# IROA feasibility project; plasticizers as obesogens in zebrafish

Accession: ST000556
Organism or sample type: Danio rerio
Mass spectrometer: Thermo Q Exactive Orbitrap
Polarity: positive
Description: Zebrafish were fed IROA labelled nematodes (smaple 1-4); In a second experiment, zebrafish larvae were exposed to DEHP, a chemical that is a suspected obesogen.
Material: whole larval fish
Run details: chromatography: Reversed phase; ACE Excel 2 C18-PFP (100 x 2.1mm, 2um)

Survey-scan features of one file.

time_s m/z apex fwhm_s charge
41 169.097 3.2e5 2 -
41 86.065 2.3e5 2 -
41 193.929 1.7e5 2 -
41 145.487 1.5e5 2 -
41 203.128 1.2e5 2 -
41 207.005 1.2e5 2 -
41 269.976 1.0e5 2 -
41 323.031 9.4e4 2 -
41 218.983 8.6e4 3 -
41 200.947 7.2e4 3 -
41 284.078 7.2e4 2 -
41 271.102 7.0e4 2 -
41 211.940 6.6e4 2 -
41 152.057 6.6e4 2 -
41 159.592 6.0e4 2 -
41 234.956 5.8e4 2 -
41 217.959 5.5e4 2 -
41 181.070 4.9e4 1 -
41 162.019 4.4e4 1 -
41 155.043 3.4e5 2 -
41 154.941 3.0e5 2 -
41 148.003 2.6e5 2 -
41 136.931 2.5e5 2 -
41 257.124 2.0e5 1 1
41 227.113 1.4e5 2 -
41 187.118 1.2e5 2 -
41 236.927 1.2e5 2 -
41 223.962 1.1e5 3 -
41 121.012 1.1e5 2 -
41 128.006 1.1e5 2 -
41 176.962 1.1e5 2 -
41 130.098 1.1e5 2 -
41 252.917 1.1e5 2 -
41 140.011 1.0e5 2 -
41 275.933 9.8e4 2 -
41 366.079 8.0e4 2 -
41 276.155 7.2e4 4 -
41 145.098 6.8e4 2 -
41 213.978 5.4e4 2 -
41 334.898 4.8e4 2 -
41 182.937 4.7e4 2 -
41 295.904 4.5e4 2 -
41 216.063 3.0e5 2 -
41 294.905 2.3e5 2 -
41 284.135 2.3e5 2 -
41 243.025 2.0e5 2 -
41 116.011 1.9e5 2 -
41 109.028 1.8e5 5 -
41 170.011 1.7e5 2 -
41 120.077 1.6e5 1 -
41 329.943 9.6e4 2 -
41 241.974 8.3e4 2 -
41 295.079 6.9e4 2 -
41 107.493 5.6e4 2 -
42 197.988 2.3e5 2 -
42 74.023 1.8e5 3 -
42 145.061 1.2e5 2 -
42 100.988 1.1e5 2 -
42 113.107 8.5e4 3 -
42 171.005 8.9e4 2 -
42 229.906 7.5e4 2 -
42 116.995 5.0e4 2 -
42 156.026 3.2e5 2 -
42 173.021 1.9e5 2 -
42 220.093 9.8e4 3 -
42 190.002 9.0e4 3 -
42 261.036 3.3e5 3 -
42 119.081 1.6e5 2 -
42 185.053 6.1e4 2 -
43 148.073 2.5e5 2 -
43 101.071 2.1e5 3 -
43 170.092 1.4e5 2 -
43 231.028 1.0e5 2 -
43 206.124 8.2e4 1 -
43 316.994 7.2e4 2 -
43 174.007 6.8e4 2 -
43 247.103 6.8e4 2 -
43 149.940 6.3e4 3 -
43 185.032 4.9e4 2 -
43 252.624 4.8e4 2 -
43 142.047 2.4e5 2 -
43 172.957 2.3e5 3 -
43 131.930 1.3e5 3 -
43 190.082 1.3e5 3 -
43 232.139 7.2e4 3 -
43 140.995 4.3e4 4 -
43 269.018 1.9e5 2 -
43 186.999 1.7e5 3 -
43 270.118 5.8e4 2 -
43 246.156 5.3e4 1 -
43 206.055 4.3e4 2 -
43 91.058 2.7e5 2 -
43 265.023 2.5e5 2 -
43 432.169 1.2e5 2 1
43 168.006 9.8e4 2 -
43 332.191 8.5e4 2 -
43 219.026 6.1e4 2 -
43 159.001 4.8e4 2 -
43 132.066 3.0e5 2 -
43 128.023 1.6e5 2 -
43 89.035 1.3e5 74 -
43 489.190 1.1e5 2 -
43 177.087 8.6e4 2 -
43 160.044 5.7e4 2 -
43 476.161 5.2e4 2 -
43 138.089 4.9e4 3 -
43 129.055 4.9e4 3 -
43 110.013 4.6e4 2 -
43 121.062 4.4e4 2 -
43 141.032 4.3e4 2 -
44 130.526 3.5e5 2 -
44 148.536 2.1e5 2 -
44 462.182 1.6e5 2 1
44 140.033 1.5e5 2 -
44 119.018 8.9e4 2 -
44 131.542 4.9e4 2 -
44 344.126 4.8e4 3 -
44 84.044 3.3e5 4 -
44 281.070 2.9e5 2 2
44 151.039 2.6e5 2 2
44 166.600 2.5e5 2 2
44 285.119 1.5e5 2 1
44 240.028 8.8e4 2 -
44 280.995 6.1e4 2 -
44 138.512 5.1e4 2 -
44 203.563 4.8e4 5 -
44 214.090 4.2e4 4 -
44 163.060 3.1e5 3 1
44 186.634 1.6e5 9 2
44 188.613 6.1e4 3 -
44 119.045 5.4e4 3 -
44 99.512 4.2e4 9 -
44 343.123 3.3e5 3 -
44 284.105 1.7e5 2 -
44 210.532 1.7e5 2 2
44 362.097 1.6e5 4 2
44 91.039 1.2e5 3 -
44 99.044 5.8e4 5 -
44 190.019 4.8e4 2 -
44 131.034 4.7e4 2 -
44 155.010 4.3e4 3 -
45 490.176 3.2e5 2 1
45 98.512 2.8e5 2 -
45 170.042 2.2e5 2 1
45 234.108 1.9e5 3 -
45 326.107 1.5e5 2 1
45 427.076 1.1e5 5 -
45 199.025 9.2e4 2 -
45 149.058 8.7e4 2 -
45 142.977 8.6e4 2 -
45 219.538 6.2e4 4 -
45 167.092 5.0e4 2 -
45 308.097 4.9e4 2 -
45 121.072 2.0e5 2 -
45 177.062 5.9e4 2 -
45 183.050 5.0e4 2 -
45 154.967 4.6e4 305 -
45 184.003 4.6e4 2 -
45 216.072 4.3e4 2 -
45 194.102 1.9e5 2 -
45 221.076 7.6e4 3 -
45 102.091 7.3e4 3 -
45 160.987 7.0e4 2 -
45 178.051 4.5e4 2 -
45 204.086 1.3e5 8 -
45 254.123 1.2e5 3 -
45 707.221 9.6e4 3 1
45 122.586 9.4e4 2 -
45 169.045 9.0e4 2 -
45 157.537 7.4e4 3 -
45 166.542 6.9e4 2 -
45 181.605 6.7e4 3 -
45 115.566 4.8e4 2 -
46 149.027 2.8e5 2 1
46 157.084 6.6e4 2 -
46 173.042 6.0e4 6 -
46 75.026 6.0e4 3 -
46 381.079 5.2e4 4 -
46 508.166 4.9e4 2 -
46 113.071 4.7e4 3 -
46 188.035 3.6e5 2 1
46 150.113 2.9e5 2 -
46 118.061 2.2e5 2 -
46 198.084 1.9e5 2 -
46 261.119 1.5e5 3 -
46 280.092 1.2e5 2 -
46 164.109 6.2e4 2 -
46 530.151 4.7e4 2 -
46 313.162 4.6e4 2 -
46 220.557 2.1e5 3 -
46 186.159 1.2e5 2 -
46 76.076 1.1e5 2 -
46 248.087 9.2e4 2 -
46 191.972 5.0e4 2 -
46 174.160 4.9e4 3 -
46 93.055 2.5e5 2 -
46 112.028 2.4e5 2 -
46 192.979 1.6e5 2 -
46 75.044 9.6e4 2 -
46 107.031 9.6e4 2 -
46 93.020 6.5e4 2 -
46 124.526 5.1e4 4 -
46 103.509 4.4e4 2 -
47 212.555 4.5e4 5 -
47 482.185 1.9e5 1 1
47 289.161 6.3e4 2 -
47 306.213 5.5e4 1 -
47 84.015 4.5e4 2 -
47 204.098 2.1e5 4 1
47 195.047 2.5e5 2 2
47 177.135 2.5e5 2 1
47 87.044 2.3e5 2 -
47 356.076 2.1e5 2 1
47 292.103 1.4e5 3 1
47 86.060 1.4e5 2 -
47 274.092 9.9e4 3 -
47 172.082 9.7e4 2 -
47 332.094 9.4e4 2 -
47 270.061 8.4e4 2 -
47 173.608 6.7e4 2 -
47 145.026 6.0e4 1 -
47 218.113 4.5e4 2 -
48 143.579 3.2e5 2 -
48 119.083 1.3e5 3 -
48 134.117 8.0e4 2 -
48 183.539 7.3e4 2 -
48 126.019 6.9e4 2 -
48 281.207 4.8e4 1 -
48 90.548 4.2e4 4 -
48 206.520 4.2e4 2 -
48 181.033 3.2e5 2 -
48 205.081 1.6e5 2 -
48 114.055 1.5e5 3 1
48 152.584 1.4e5 2 -
48 154.103 7.1e4 2 -
48 119.516 5.2e4 3 -
48 117.013 5.1e4 2 -
48 136.508 4.7e4 2 -
48 230.651 6.2e4 3 -
48 149.034 5.9e4 2 -
48 243.004 5.6e4 2 -
48 148.113 5.3e4 4 -
48 102.536 4.4e4 5 -
48 225.120 2.9e5 2 2
48 222.096 6.6e4 3 -
48 198.062 7.5e4 2 -
48 97.991 4.9e4 26 -
49 230.150 2.4e5 4 -
49 79.520 9.2e4 2 -
49 91.524 6.1e4 8 -
49 153.769 2.4e5 3 -
49 105.104 2.0e5 3 -
49 103.521 6.4e4 2 -
49 191.102 2.4e5 2 -
49 243.183 2.0e5 2 1
49 207.207 4.4e4 2 -
49 115.087 2.1e5 2 -
49 204.171 8.3e4 5 -
49 150.022 8.1e4 2 -
49 182.048 7.0e4 3 -
49 223.987 6.5e4 322 -
49 275.135 5.9e4 3 -
49 301.583 5.1e4 3 -
50 114.971 5.6e4 301 -
50 262.103 4.9e4 2 -
50 295.217 1.3e5 1 -
50 292.577 6.3e4 3 2
50 321.054 5.2e4 3 -
50 115.039 4.7e4 5 -
50 111.518 4.5e4 2 -
50 271.045 5.4e4 3 -
50 117.068 1.3e5 2 -
50 264.076 8.8e4 3 2
50 589.127 7.3e4 4 -
50 298.096 5.8e4 3 -
50 281.070 4.5e4 2 -
50 138.052 3.0e5 2 1
50 223.074 8.2e4 2 -
50 487.164 7.0e4 4 1
50 200.076 5.3e4 3 -
50 189.046 5.0e4 2 -
50 148.096 4.5e4 2 -
51 298.113 1.8e5 2 1
51 524.147 1.3e5 3 2
51 221.112 1.0e5 2 -
51 274.061 5.8e4 3 -
51 148.039 5.1e4 298 -
51 280.050 1.4e5 3 2
51 129.102 1.1e5 2 -
51 109.028 1.0e5 4 -
51 191.038 5.5e4 3 -
51 257.074 4.8e4 2 -
52 200.044 1.3e5 2 2
52 335.094 1.1e5 2 -
52 196.081 8.8e4 2 -
52 129.066 4.3e4 4 -
53 166.107 4.7e4 2 -
53 173.051 7.6e4 3 -
53 123.594 7.3e4 2 -
53 112.062 6.6e4 3 -
53 274.156 5.1e4 3 -
53 90.504 4.3e4 4 -
53 235.092 1.7e5 2 -
53 222.152 5.4e4 5 -
53 269.183 5.2e4 2 -
53 126.972 4.8e4 79 -
53 285.128 3.3e5 2 1
53 266.164 2.8e5 2 1
53 288.147 2.7e5 2 1
53 162.076 2.2e5 2 1
53 136.093 2.1e5 2 -
53 117.102 2.1e5 3 -
53 175.107 1.3e5 3 -
53 271.138 1.3e5 3 -
53 202.597 1.3e5 3 -
53 252.174 9.1e4 2 -
53 148.437 8.1e4 5 3
53 72.055 4.9e4 2 -
53 263.146 3.1e5 2 1
53 249.155 2.2e5 2 1
53 106.086 1.4e5 2 -
53 79.520 1.0e5 8 -
53 291.165 5.8e4 2 -
54 170.032 2.0e5 3 -
54 160.133 7.6e4 3 -
54 218.113 6.4e4 2 -
54 187.071 5.1e4 2 -
54 214.051 6.9e4 2 -
54 205.081 1.2e5 3 -
54 88.525 1.0e5 25 -
54 116.107 1.3e5 3 -
55 353.090 1.9e5 6 2
55 82.026 1.7e5 24 -
55 196.072 1.6e5 6 1
55 139.067 8.6e4 4 -
55 183.988 8.2e4 329 -
55 171.050 5.5e4 2 -
55 262.103 5.3e4 2 -
55 143.526 4.5e4 2 -
55 191.102 3.3e5 2 1
55 136.048 2.9e5 4 -
55 117.085 2.6e5 2 -
55 90.092 1.5e5 2 -
55 189.061 7.3e4 2 -
55 211.043 6.8e4 2 -
55 142.025 6.5e4 2 -
55 249.108 5.7e4 2 -
55 128.521 5.3e4 2 -
55 253.127 5.0e4 1 -
55 152.022 4.9e4 3 -
55 160.102 5.4e4 3 -
55 90.549 4.4e4 7 -
55 268.112 4.2e4 2 -
56 184.072 6.8e4 3 -
56 151.097 4.7e4 3 -
56 171.027 8.2e4 2 -
56 188.175 6.8e4 11 -
57 205.118 1.2e5 3 1
57 184.094 1.1e5 3 1
57 127.072 9.7e4 2 -
57 187.108 4.5e4 2 -
57 127.050 5.5e4 3 -
57 159.044 5.2e4 3 -
58 136.041 5.4e4 3 -
58 123.594 4.2e4 3 -
58 138.055 1.2e5 2 -
58 140.043 4.5e4 2 -
58 231.108 4.3e4 3 -
58 219.098 1.5e5 3 -
58 204.098 6.1e4 2 -
58 193.989 5.9e4 158 -
58 214.081 5.2e4 2 -
58 160.037 5.1e4 2 -
58 120.077 6.6e4 17 -
59 169.541 1.2e5 3 2
59 203.052 6.1e4 3 -
59 304.100 5.8e4 2 -
59 181.049 1.5e5 3 2
60 90.020 6.6e4 26 -
60 225.132 8.3e4 3 -
60 185.030 6.6e4 2 -
61 249.108 9.9e4 3 -
61 217.068 4.4e4 3 -
61 83.022 2.7e5 14 -
61 175.107 2.2e5 3 1
61 144.102 1.0e5 3 -
61 104.045 5.2e4 15 -
61 276.118 6.8e4 3 -
61 126.027 4.9e4 4 -
61 162.007 1.1e5 16 -
62 172.618 4.5e4 3 -
63 129.102 1.7e5 3 1
63 147.112 1.5e5 3 1
63 116.510 1.3e5 3 -
63 157.011 1.3e5 3 -
63 169.094 1.1e5 2 -
63 117.102 1.0e5 3 -
63 172.977 5.6e4 28 -
63 125.515 1.7e5 3 -
63 89.023 6.6e4 2 -
